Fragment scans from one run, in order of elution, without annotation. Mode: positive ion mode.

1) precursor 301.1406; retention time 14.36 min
    113.0756(7)
    115.0465(6)
    133.0004(6)
    136.9926(6)
    153.0020(6)
    155.1986(6)
    163.1834(5)
    169.0357(6)
    171.0479(12)
    173.1746(6)
    181.0887(5)
    189.2260(9)
    191.1478(5)
    197.0769(8)
    201.1430(7)
    205.1118(7)
    213.0718(17)
    223.2152(6)
    227.0377(11)
    237.2778(7)
    241.1752(20)
    243.2311(10)
    245.1404(11)
    255.2140(18)
    265.2922(10)
    273.1513(8)
    283.1461(100)
    284.0938(37)

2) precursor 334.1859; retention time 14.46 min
    99.0069(25)
    101.1059(29)
    109.0513(15)
    111.1463(15)
    113.1233(18)
    115.1170(18)
    123.1349(18)
    127.0798(13)
    143.1574(11)
    145.0840(11)
    149.1245(23)
    153.0735(7)
    157.1691(29)
    161.0460(8)
    166.9127(18)
    169.1104(31)
    171.1794(35)
    204.2479(8)
    222.2715(6)
    223.0671(6)
    257.3217(8)
    271.2650(12)
    274.2999(15)
    292.3593(7)
    298.1599(20)
    299.1718(17)
    316.2867(87)
    317.2635(100)

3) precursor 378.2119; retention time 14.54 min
    95.1295(19)
    99.0742(84)
    109.1245(11)
    111.0932(27)
    113.0539(52)
    115.1141(50)
    123.1252(27)
    131.1589(9)
    141.1533(29)
    142.0884(13)
    157.0486(46)
    159.1194(7)
    169.1323(6)
    171.1393(15)
    195.1810(12)
    231.2115(22)
    248.1934(47)
    273.0596(9)
    304.2490(10)
    311.3815(7)
    315.7403(9)
    318.2005(14)
    342.1719(12)
    343.1850(24)
    359.4286(10)
    360.3011(100)
    361.2997(89)
    369.2872(8)

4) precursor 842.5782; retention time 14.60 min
    184.1261(11)
    351.2360(9)
    463.3472(24)
    466.3322(8)
    474.3788(9)
    485.2704(35)
    486.3774(13)
    524.3483(13)
    538.4315(9)
    594.5997(9)
    657.7177(15)
    662.5447(31)
    702.6104(36)
    711.5703(13)
    712.6521(10)
    744.5383(8)
    753.8967(20)
    757.4868(15)
    781.7642(19)
    782.5104(28)
    783.5417(8)
    784.6490(13)
    799.8479(8)
    807.5733(23)
    812.2645(13)
    823.6953(21)
    824.6468(100)
    825.5789(12)

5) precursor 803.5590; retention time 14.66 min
    203.1572(6)
    204.1224(3)
    219.1700(100)
    220.1825(77)
    221.1927(16)
    504.0444(1)
    505.2206(2)
    560.5880(2)
    561.3519(3)
    562.3567(3)
    617.7742(1)
    673.7370(3)
    674.5822(1)
    729.5248(6)
    730.5546(10)
    784.1056(3)
    784.7419(2)
    785.4145(10)
    786.4662(59)

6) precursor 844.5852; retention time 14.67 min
    222.1237(19)
    308.9958(15)
    370.1045(21)
    396.2440(15)
    484.2689(24)
    497.3617(20)
    502.6066(23)
    513.6003(15)
    588.5442(16)
    611.9329(15)
    626.3257(40)
    664.6229(27)
    714.4247(28)
    717.6416(22)
    723.4103(15)
    724.5678(44)
    741.6653(17)
    743.5432(30)
    755.3459(16)
    757.0667(26)
    759.1293(35)
    764.7081(15)
    784.6210(23)
    785.6036(52)
    788.6096(16)
    815.8000(17)
    826.6542(100)
    827.7197(24)

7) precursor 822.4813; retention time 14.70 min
    184.0810(2)
    300.3100(3)
    343.0888(3)
    386.0765(7)
    462.2442(2)
    494.4086(2)
    517.0780(2)
    518.3253(10)
    523.3089(3)
    549.4778(3)
    551.5057(2)
    604.3293(100)
    605.4652(3)
    634.4619(4)
    637.4825(3)
    648.4498(2)
    689.6429(2)
    691.7931(2)
    692.5872(4)
    702.5691(3)
    734.4297(3)
    735.5939(4)
    737.2742(2)
    762.6026(9)
    763.5418(6)
    766.6492(7)
    803.5972(2)
    804.6687(12)

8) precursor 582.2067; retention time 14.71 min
    237.0514(38)
    311.0688(4)
    371.1066(7)
    385.0786(1)
    532.5483(10)
    533.1624(100)

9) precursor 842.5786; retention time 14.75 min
    279.3190(13)
    294.3055(25)
    320.1412(11)
    355.2894(11)
    395.1577(17)
    427.2961(15)
    453.2054(21)
    465.4073(14)
    485.3852(10)
    499.1896(10)
    502.8895(16)
    540.7731(13)
    561.5357(18)
    566.4899(14)
    567.5859(25)
    574.4684(18)
    606.3683(32)
    609.3382(13)
    654.5273(22)
    656.3026(36)
    694.4404(12)
    712.2966(11)
    713.4697(14)
    733.8621(13)
    780.9702(10)
    781.7300(15)
    807.5590(27)
    824.7370(100)

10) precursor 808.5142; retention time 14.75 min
    152.0072(22)
    219.1750(13)
    220.1782(7)
    241.1571(13)
    242.1604(6)
    370.1746(55)
    371.1777(39)
    372.1802(4)
    588.3422(18)
    589.3458(43)
    590.3484(8)
    806.9329(2)
    807.0049(2)
    808.5164(100)

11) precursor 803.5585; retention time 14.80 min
    203.1305(7)
    204.1126(5)
    205.1897(1)
    219.1508(100)
    220.1476(73)
    221.1506(17)
    505.2039(2)
    506.2791(1)
    560.2201(1)
    561.2466(3)
    562.2963(3)
    617.5714(2)
    672.8804(1)
    673.5493(2)
    674.5430(1)
    715.6542(2)
    716.5620(2)
    728.6586(1)
    729.6562(5)
    730.5106(11)
    784.3844(5)
    785.5703(16)
    786.5538(51)

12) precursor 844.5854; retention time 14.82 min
    221.0629(25)
    222.2141(38)
    310.1926(25)
    323.1123(48)
    467.3434(26)
    510.5010(26)
    519.8932(35)
    562.2292(34)
    566.3871(27)
    573.7294(33)
    574.5979(26)
    584.6291(41)
    616.2645(34)
    698.8201(43)
    702.8014(36)
    714.6882(30)
    724.6472(59)
    740.6892(30)
    757.6959(46)
    759.1851(26)
    768.5927(27)
    784.6489(88)
    785.6609(46)
    786.5969(53)
    809.0055(28)
    826.0969(25)
    826.8311(100)
    827.6629(48)

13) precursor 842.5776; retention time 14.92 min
    393.2815(13)
    440.2973(15)
    467.3869(14)
    473.3209(16)
    485.3793(14)
    511.5125(11)
    521.2202(11)
    526.2620(16)
    556.2045(15)
    581.4192(14)
    583.3796(12)
    626.8392(16)
    637.7653(15)
    657.5494(20)
    702.5815(14)
    712.5665(28)
    740.4962(18)
    757.2825(28)
    782.1671(22)
    782.8455(26)
    784.5419(31)
    785.5577(17)
    798.7508(20)
    805.0975(12)
    807.6277(40)
    824.6396(100)
    825.5801(70)
    834.0099(13)

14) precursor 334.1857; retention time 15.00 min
    97.0298(40)
    101.1384(27)
    109.1447(18)
    111.1060(14)
    113.1351(13)
    114.9854(24)
    123.1241(19)
    125.0631(8)
    139.0566(8)
    143.1019(5)
    155.1592(9)
    157.0168(21)
    167.1463(21)
    171.1088(19)
    183.0682(6)
    187.1368(6)
    193.8364(7)
    204.1997(14)
    239.2545(6)
    246.2120(6)
    257.2046(7)
    274.2614(18)
    276.1754(7)
    288.1764(8)
    291.9622(5)
    299.2834(16)
    316.2716(77)
    317.2271(100)

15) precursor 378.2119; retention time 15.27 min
    85.0500(10)
    93.0666(6)
    95.0945(18)
    97.1157(29)
    99.0139(57)
    101.0116(18)
    109.1241(8)
    111.0542(28)
    113.1081(32)
    115.0742(29)
    121.1398(8)
    123.0481(29)
    137.0544(10)
    139.1714(7)
    141.1411(21)
    142.0969(6)
    151.1343(7)
    155.0992(6)
    157.1895(23)
    248.1190(39)
    274.0952(6)
    318.2791(14)
    320.2914(17)
    342.2726(19)
    343.1979(14)
    359.2305(12)
    360.3076(100)
    361.2179(46)

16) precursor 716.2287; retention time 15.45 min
    106.0519(1)
    132.9252(1)
    144.0574(1)
    149.0452(12)
    163.0606(2)
    167.0556(2)
    184.0727(3)
    207.0330(2)
    221.0847(5)
    223.0638(14)
    225.0434(7)
    237.0798(68)
    266.9998(8)
    281.0514(23)
    285.0100(27)
    299.0623(21)
    304.6920(1)
    325.7782(1)
    341.0181(40)
    355.0707(100)
    359.0293(39)
    371.1006(6)
    415.0380(2)
    429.0893(17)
    535.2996(1)
    571.2509(1)
    622.8239(1)
    651.1832(1)

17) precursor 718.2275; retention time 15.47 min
    223.0821(3)
    281.1251(4)
    283.1533(3)
    297.1810(4)
    299.0852(4)
    355.0972(11)
    356.1301(5)
    357.1075(14)
    371.1270(13)
    372.1091(8)
    373.2125(15)
    429.1155(33)
    430.1440(23)
    431.1225(62)
    445.1722(19)
    446.1776(15)
    447.1430(33)
    521.1719(7)
    652.6069(3)
    653.2148(10)
    658.5150(3)
    667.2936(3)
    668.3901(21)
    669.2449(100)
    682.6584(5)
    683.3127(57)
    699.6583(3)
    700.6916(3)

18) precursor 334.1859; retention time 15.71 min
    97.0483(30)
    101.1322(26)
    109.1452(12)
    111.1406(6)
    113.0791(22)
    123.1288(11)
    127.1594(7)
    141.1661(12)
    149.1745(18)
    153.1777(5)
    155.0970(16)
    157.1842(27)
    163.1575(6)
    165.1467(8)
    167.1811(15)
    169.1550(21)
    171.2075(38)
    181.9658(5)
    260.3199(6)
    271.1677(5)
    274.3368(15)
    275.2056(9)
    276.1345(8)
    283.2349(9)
    299.2115(40)
    306.3148(7)
    316.2659(82)
    317.1703(100)

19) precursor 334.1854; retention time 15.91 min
    99.1248(15)
    109.1358(20)
    111.0561(8)
    113.0179(18)
    115.1254(27)
    129.1107(6)
    131.1089(6)
    141.1225(10)
    149.1472(17)
    155.1859(6)
    157.0994(7)
    167.1468(10)
    169.1546(24)
    171.1934(24)
    215.1481(8)
    220.0934(7)
    224.9831(7)
    241.2621(13)
    259.2251(11)
    267.1900(6)
    271.2061(10)
    274.2674(12)
    288.2238(11)
    290.0664(7)
    298.2195(8)
    299.1301(18)
    316.2139(75)
    317.1780(100)

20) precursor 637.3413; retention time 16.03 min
    225.0621(1)
    255.0533(2)
    281.1618(4)
    297.1347(3)
    311.1352(5)
    315.1355(2)
    319.0560(2)
    337.2630(4)
    353.1803(6)
    355.1779(1)
    367.2045(11)
    371.2138(2)
    375.1032(42)
    375.7578(1)
    385.2143(4)
    417.1758(4)
    431.1961(100)
    432.0832(1)
    449.1649(2)
    525.2368(1)
    581.2621(22)
    605.3183(2)
    619.3095(2)

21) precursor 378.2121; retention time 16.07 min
    91.1195(8)
    97.1182(33)
    98.0395(11)
    99.0443(68)
    100.0458(8)
    101.1007(31)
    113.1037(48)
    115.1571(47)
    123.0975(34)
    125.1063(13)
    137.0828(10)
    141.1254(16)
    142.1759(7)
    155.1177(21)
    157.1431(36)
    195.1869(10)
    231.1374(14)
    248.2388(31)
    262.0836(10)
    289.3071(10)
    290.2669(9)
    315.2685(11)
    318.2343(25)
    320.3372(9)
    343.2446(32)
    359.4395(19)
    360.4319(100)
    361.2596(55)

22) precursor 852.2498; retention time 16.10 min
    266.9789(3)
    281.0855(5)
    355.0852(26)
    356.1038(12)
    357.0807(14)
    371.0421(10)
    372.1177(6)
    373.1039(7)
    429.1659(9)
    430.1548(4)
    431.1272(8)
    445.2552(8)
    446.1846(4)
    447.0676(12)
    503.1606(7)
    504.1197(4)
    505.1937(12)
    521.1669(5)
    577.2783(4)
    578.3460(6)
    579.2754(6)
    595.2907(4)
    765.6495(5)
    792.5499(11)
    793.6066(4)
    815.2060(4)
    817.1473(100)
    834.6743(6)

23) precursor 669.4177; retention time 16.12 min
    281.0672(12)
    308.3316(38)
    309.2651(28)
    311.3364(21)
    323.1935(16)
    353.2100(25)
    361.2910(18)
    362.4274(23)
    367.2136(13)
    369.3293(14)
    409.2708(20)
    423.3382(20)
    425.3334(19)
    443.5378(13)
    537.3962(14)
    538.5563(17)
    539.3455(46)
    553.6459(19)
    555.3804(18)
    569.5488(12)
    575.4485(14)
    581.4775(16)
    593.4392(14)
    609.5365(31)
    611.4925(73)
    633.5555(14)
    651.4526(100)
    652.5605(15)

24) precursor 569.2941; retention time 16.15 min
    345.0461(1)
    401.1075(19)
    457.1699(100)
    513.2322(14)
    569.2997(2)

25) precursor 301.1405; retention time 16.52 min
    96.0120(6)
    97.0947(9)
    111.0577(4)
    123.0953(5)
    125.0996(6)
    153.0813(7)
    155.1755(9)
    171.1661(6)
    181.1955(7)
    185.1893(10)
    199.1572(9)
    199.7682(4)
    213.0840(13)
    217.1891(6)
    223.2003(5)
    227.1380(9)
    241.2554(18)
    243.2920(7)
    245.1595(6)
    253.1525(10)
    255.2556(14)
    257.0194(8)
    259.1232(20)
    273.2706(16)
    282.3394(13)
    283.2071(100)
    284.1544(20)
    301.1369(86)

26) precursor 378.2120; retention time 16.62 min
    97.0879(58)
    99.0820(72)
    101.1311(51)
    111.0540(29)
    113.0999(45)
    115.1573(52)
    129.1020(9)
    131.0476(9)
    139.1778(12)
    142.1249(19)
    151.1666(12)
    157.1465(43)
    171.0748(16)
    195.1669(12)
    213.1961(10)
    231.2030(11)
    248.1634(64)
    289.2367(12)
    290.2560(15)
    295.2699(10)
    300.2558(9)
    320.2591(14)
    331.3331(10)
    332.3533(9)
    343.0712(29)
    359.3636(44)
    360.3046(100)
    361.2418(64)

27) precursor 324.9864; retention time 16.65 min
    165.2004(7)
    169.1183(4)
    179.1730(11)
    183.2169(5)
    193.0438(7)
    195.1240(4)
    197.1657(5)
    207.1740(6)
    211.0331(10)
    215.0931(4)
    219.2269(3)
    221.1693(5)
    223.2106(5)
    225.2122(5)
    227.1256(5)
    235.2375(4)
    237.2306(14)
    251.2820(10)
    253.2398(5)
    263.1302(5)
    265.1961(18)
    267.2359(9)
    279.2346(21)
    282.1350(3)
    283.2162(4)
    292.8591(4)
    307.3195(100)
    308.0416(4)

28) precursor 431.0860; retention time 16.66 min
    341.0448(25)
    342.0609(43)
    343.0348(100)
    343.7313(3)
    359.0403(4)
    360.0569(6)
    361.0165(20)

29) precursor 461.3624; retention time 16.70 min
    83.1121(5)
    97.1244(4)
    99.1271(62)
    113.1493(4)
    114.8941(4)
    123.1189(4)
    149.0294(3)
    167.0062(2)
    171.1984(2)
    253.2511(11)
    271.3156(2)
    288.0851(3)
    289.1706(100)
    303.1138(81)
    307.1803(35)
    313.1661(3)
    321.2309(21)
    329.2142(9)
    341.9330(2)
    344.4215(2)
    345.3993(2)
    401.3959(13)
    403.1866(4)
    419.9459(3)
    425.5119(4)
    426.3389(5)
    443.4666(14)
    445.0961(76)

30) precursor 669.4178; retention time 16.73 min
    213.2046(3)
    223.1018(4)
    285.2616(4)
    295.3348(3)
    309.2400(3)
    351.2953(4)
    367.2221(3)
    379.4481(3)
    381.2465(4)
    468.3987(3)
    479.3557(4)
    499.3835(4)
    537.5460(4)
    539.4119(9)
    543.8472(3)
    545.5858(4)
    549.6273(8)
    553.3039(4)
    555.4016(3)
    571.5144(47)
    575.5479(3)
    581.3950(6)
    595.4841(4)
    609.4669(7)
    611.3732(100)
    616.4418(3)
    625.5546(4)
    651.4302(11)

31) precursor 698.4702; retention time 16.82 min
    357.1712(2)
    449.0760(2)
    493.4069(2)
    505.2108(2)
    509.4424(2)
    517.5610(2)
    518.6219(2)
    519.4886(2)
    536.7302(2)
    564.4929(2)
    567.5056(1)
    568.4200(5)
    571.7716(2)
    582.5477(1)
    600.5157(4)
    610.3971(5)
    611.4197(100)
    612.3710(2)
    635.5690(3)
    637.6384(1)
    638.6805(3)
    639.5433(10)
    640.5317(5)
    652.6744(2)
    663.6688(4)
    679.7293(5)
    680.6035(11)
    681.6287(13)

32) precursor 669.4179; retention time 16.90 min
    209.0568(8)
    269.1923(11)
    307.1987(16)
    309.2140(17)
    311.3633(31)
    351.2214(17)
    367.2253(15)
    393.1245(12)
    407.1761(16)
    409.2019(10)
    429.3957(13)
    441.4037(8)
    511.4986(9)
    539.3669(31)
    544.6519(49)
    545.5558(31)
    549.5146(23)
    555.4650(11)
    567.3235(12)
    571.6139(100)
    581.3386(13)
    593.4768(18)
    595.3848(11)
    607.3936(9)
    609.6072(28)
    611.4360(76)
    634.8717(10)
    651.6251(68)

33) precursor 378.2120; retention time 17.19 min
    99.0750(48)
    109.1339(9)
    111.1443(28)
    113.1360(35)
    115.1159(37)
    121.0776(10)
    123.0650(27)
    125.1207(9)
    137.1577(12)
    139.1112(9)
    141.1676(25)
    142.1463(15)
    155.0937(12)
    157.0945(49)
    169.0942(9)
    171.1939(9)
    231.1008(9)
    248.1564(40)
    262.2332(8)
    289.2643(10)
    301.3042(9)
    318.1626(10)
    319.0338(9)
    320.2742(13)
    332.3386(15)
    343.1122(13)
    360.2518(100)
    361.2190(78)

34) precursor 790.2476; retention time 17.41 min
    146.9823(6)
    147.0662(5)
    149.0448(22)
    174.0914(4)
    184.0742(11)
    207.0312(4)
    221.0850(8)
    223.0641(14)
    225.0424(10)
    237.0795(72)
    266.9998(12)
    281.0515(40)
    285.0099(38)
    299.0625(32)
    311.0980(4)
    317.6632(3)
    341.0182(48)
    355.0706(100)
    356.9198(3)
    359.0287(39)
    371.0999(4)
    415.0380(7)
    429.0891(7)
    503.2187(4)
    604.5414(4)
    607.4656(8)
    665.2016(3)
    721.4430(3)

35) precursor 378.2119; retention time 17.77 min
    85.1140(35)
    97.1161(68)
    99.0344(71)
    113.0890(73)
    115.0484(74)
    123.1398(32)
    131.1727(24)
    142.1697(25)
    155.0166(13)
    157.1472(34)
    165.2107(13)
    171.1114(16)
    177.1672(12)
    181.1220(14)
    197.2176(15)
    231.2252(10)
    243.2561(11)
    248.2043(43)
    295.2292(10)
    301.3626(10)
    318.2332(23)
    320.2966(8)
    326.9782(9)
    343.2861(22)
    359.4358(41)
    360.3331(91)
    361.2616(100)
    368.7456(13)

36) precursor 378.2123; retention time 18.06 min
    98.0300(8)
    99.1060(29)
    101.1048(31)
    111.1506(31)
    113.0746(39)
    115.1186(42)
    123.1113(20)
    139.1826(11)
    141.0486(34)
    142.1381(14)
    157.1911(46)
    159.1362(17)
    169.1465(9)
    179.1298(7)
    191.1732(12)
    213.2198(11)
    231.1782(11)
    248.1093(43)
    279.2689(7)
    290.3158(12)
    293.2448(15)
    318.1109(39)
    327.2787(17)
    332.2457(9)
    343.2737(23)
    359.3153(24)
    360.3071(100)
    361.1542(73)

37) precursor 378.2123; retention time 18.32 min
    85.0705(14)
    95.1210(19)
    97.0678(45)
    101.1101(24)
    111.1252(20)
    113.1383(37)
    115.0475(47)
    121.1173(8)
    123.1348(35)
    139.0934(10)
    147.0671(7)
    157.0830(36)
    163.0559(8)
    164.1053(11)
    171.2080(11)
    177.1427(8)
    231.1989(14)
    248.1638(34)
    287.0078(11)
    318.2476(19)
    329.3875(11)
    342.3510(19)
    343.1692(19)
    348.2712(8)
    359.3276(19)
    360.2530(100)
    361.1681(76)
    369.2915(8)

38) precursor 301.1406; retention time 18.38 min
    99.0942(4)
    123.0502(8)
    125.1081(5)
    141.1706(5)
    151.0893(6)
    169.1295(17)
    170.1167(4)
    170.9850(10)
    173.1201(14)
    189.1154(24)
    191.1641(9)
    195.1745(10)
    199.2273(6)
    201.2290(11)
    203.0568(8)
    205.1752(5)
    209.1953(5)
    213.0620(11)
    215.2593(9)
    227.1535(5)
    229.2387(7)
    240.2435(29)
    241.0670(26)
    243.2764(11)
    255.2592(25)
    259.0855(5)
    283.0685(100)
    284.1963(15)

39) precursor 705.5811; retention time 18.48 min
    124.9996(2)
    184.0735(100)
    185.0771(27)
    186.0777(11)

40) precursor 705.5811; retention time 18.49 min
    184.0417(100)
    185.0576(28)
    186.1497(9)
    686.5997(3)
    687.6732(11)

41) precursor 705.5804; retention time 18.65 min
    184.0736(100)
    185.0327(27)
    186.0785(7)
    686.6415(6)
    687.6914(11)

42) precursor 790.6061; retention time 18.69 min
    93.0703(4)
    95.0858(3)
    116.0704(3)
    119.0859(3)
    142.8139(3)
    154.0917(3)
    172.0500(3)
    181.2069(3)
    184.0735(100)
    191.0260(3)
    233.1630(3)
    294.9777(3)
    313.3344(3)
    330.2811(3)
    363.2905(5)
    369.3133(3)
    387.9985(3)
    455.4848(3)
    476.3121(3)
    564.8293(3)
    582.3215(3)
    605.5425(11)
    616.4148(3)
    632.7931(3)
    635.3940(3)
    649.5162(11)
    674.5139(3)

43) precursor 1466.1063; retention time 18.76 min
    732.7261(74)
    733.6897(100)
    734.6409(44)
    746.6689(10)
    747.6973(15)
    748.6958(7)
    818.7919(1)
    915.7472(4)
    916.7542(7)
    917.8058(3)
    1406.1268(2)
    1407.1674(4)

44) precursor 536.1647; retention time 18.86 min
    147.0661(11)
    149.0452(55)
    167.0558(8)
    207.0324(1)
    221.0850(15)
    223.0642(12)
    225.0436(4)
    239.0956(5)
    281.0517(100)
    282.0516(1)
    283.0305(1)
    297.0830(2)
    299.0624(83)
    300.0623(1)
    326.9667(11)
    341.0187(16)
    344.9774(21)
    355.0709(3)
    359.0294(14)
    415.0378(57)
    416.0399(1)
    503.1088(3)

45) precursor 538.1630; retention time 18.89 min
    147.0660(19)
    149.0451(91)
    150.0440(12)
    151.0418(26)
    167.0555(14)
    221.0848(17)
    223.0652(15)
    239.0949(8)
    281.0515(94)
    282.0521(42)
    283.0487(100)
    299.0622(76)
    300.0625(35)
    301.0595(81)
    326.9646(7)
    328.9634(16)
    341.0170(8)
    342.0182(6)
    343.0158(21)
    344.9771(10)
    345.9775(10)
    346.9746(26)
    359.0286(8)
    361.0262(19)
    415.0368(14)
    416.0373(18)
    417.0356(98)
    505.1058(7)

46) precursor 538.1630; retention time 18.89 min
    281.0792(10)
    282.0930(5)
    283.0818(11)
    299.0008(3)
    300.0872(1)
    301.0485(3)
    504.2437(6)
    505.1588(41)
    519.6259(2)
    520.4068(15)
    521.1836(100)
    521.8614(3)

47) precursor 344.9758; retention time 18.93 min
    133.8955(8)
    173.1319(5)
    197.1434(8)
    217.2381(19)
    221.1490(11)
    228.1507(17)
    232.9982(6)
    241.2880(6)
    274.9303(12)
    285.0160(9)
    301.3736(14)
    308.6650(8)
    310.3736(23)
    327.1733(100)
    328.2113(9)

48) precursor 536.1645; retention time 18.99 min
    147.0659(10)
    149.0451(57)
    167.0557(7)
    207.0330(1)
    221.0847(15)
    223.0640(12)
    225.0433(4)
    239.0954(5)
    281.0515(100)
    283.0310(1)
    297.0835(2)
    299.0622(88)
    326.9662(14)
    341.0181(17)
    344.9769(23)
    355.0706(3)
    359.0291(14)
    399.0081(1)
    415.0373(56)
    503.1088(4)

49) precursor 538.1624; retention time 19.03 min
    147.0656(20)
    149.0450(84)
    150.0441(10)
    151.0420(27)
    167.0554(14)
    221.0846(19)
    223.0659(11)
    223.0767(10)
    225.0546(7)
    239.0968(6)
    281.0515(91)
    282.0518(41)
    283.0486(99)
    299.0620(74)
    300.0626(36)
    301.0594(83)
    328.9643(13)
    341.0188(6)
    343.0157(19)
    344.9774(12)
    345.9756(7)
    346.9739(25)
    359.0297(7)
    361.0271(19)
    415.0390(10)
    416.0374(17)
    417.0354(100)
    505.1050(8)

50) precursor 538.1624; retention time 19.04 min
    281.0584(8)
    282.1328(5)
    283.0530(11)
    299.0747(2)
    301.1200(3)
    504.2777(3)
    505.1259(41)
    519.7710(3)
    521.1315(100)

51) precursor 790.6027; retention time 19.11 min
    605.6107(14)
    649.5655(100)
    650.2556(2)
    732.6283(21)

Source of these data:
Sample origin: Homo sapiens
Instrument: LTQ Orbitrap Velos
Study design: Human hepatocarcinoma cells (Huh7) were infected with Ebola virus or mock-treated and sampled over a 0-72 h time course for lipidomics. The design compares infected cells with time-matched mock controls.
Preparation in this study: Lipids extracted from cell monolayers by chloroform/methanol (MPLEx); lipid phase analysed by LC-MS/MS on an LTQ Orbitrap Velos, positive mode.
Extract: chloroform/methanol lipid phase (MPLEx)
Treatment: mock infection (no virus)
Material: hepatocarcinoma cell line cells
Method: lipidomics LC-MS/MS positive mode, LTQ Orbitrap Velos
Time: 8 h
Data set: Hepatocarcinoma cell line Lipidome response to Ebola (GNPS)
